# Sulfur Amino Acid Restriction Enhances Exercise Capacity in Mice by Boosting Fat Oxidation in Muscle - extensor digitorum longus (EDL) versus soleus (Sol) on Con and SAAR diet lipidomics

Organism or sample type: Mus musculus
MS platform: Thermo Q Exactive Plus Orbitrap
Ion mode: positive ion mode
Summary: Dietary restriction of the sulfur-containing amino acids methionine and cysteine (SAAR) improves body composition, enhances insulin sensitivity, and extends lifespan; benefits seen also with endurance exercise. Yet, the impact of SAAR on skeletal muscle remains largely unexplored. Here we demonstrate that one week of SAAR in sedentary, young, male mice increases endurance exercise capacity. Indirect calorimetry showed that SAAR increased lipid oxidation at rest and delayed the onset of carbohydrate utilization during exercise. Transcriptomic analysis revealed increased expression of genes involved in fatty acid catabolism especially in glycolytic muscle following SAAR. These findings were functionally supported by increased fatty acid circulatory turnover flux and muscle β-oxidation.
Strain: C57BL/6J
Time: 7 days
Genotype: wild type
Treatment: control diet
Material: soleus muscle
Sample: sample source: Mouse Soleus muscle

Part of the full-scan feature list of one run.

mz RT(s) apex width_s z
679.669 815 1.4e5 13 -
812.492 815 9.9e4 8 -
471.213 815 8.5e4 11 -
731.656 815 7.0e4 39 -
880.584 816 4.4e5 10 1
836.520 816 3.2e5 8 1
771.714 816 1.4e5 18 -
770.510 816 1.2e5 14 1
753.427 816 9.9e4 36 -
875.762 816 9.1e4 20 -
691.013 816 8.7e4 15 -
650.004 816 7.7e4 23 -
722.504 816 7.0e4 34 -
517.255 816 6.8e4 15 -
313.273 816 6.6e4 18 -
680.479 816 6.3e4 49 -
461.362 816 6.0e4 17 -
717.589 818 4.7e5 10 1
812.522 818 3.7e5 8 1
770.568 818 3.5e5 13 1
798.743 818 1.9e5 11 1
738.506 818 1.9e5 13 1
750.505 818 1.3e5 8 -
764.574 818 7.6e4 15 -
874.785 818 7.5e4 14 -
327.200 818 6.8e4 14 -
269.099 818 6.5e4 24 -
792.736 818 6.3e4 23 -
424.217 818 5.3e4 14 -
794.568 819 4.1e5 14 -
632.276 819 2.5e5 8 1
693.686 819 1.9e5 10 -
654.258 819 1.8e5 8 -
725.396 819 1.2e5 110 -
720.495 819 9.4e4 8 -
840.573 819 8.0e4 7 -
352.320 819 7.4e4 13 -
411.309 819 7.4e4 31 -
840.775 819 7.2e4 27 -
646.010 819 6.5e4 13 -
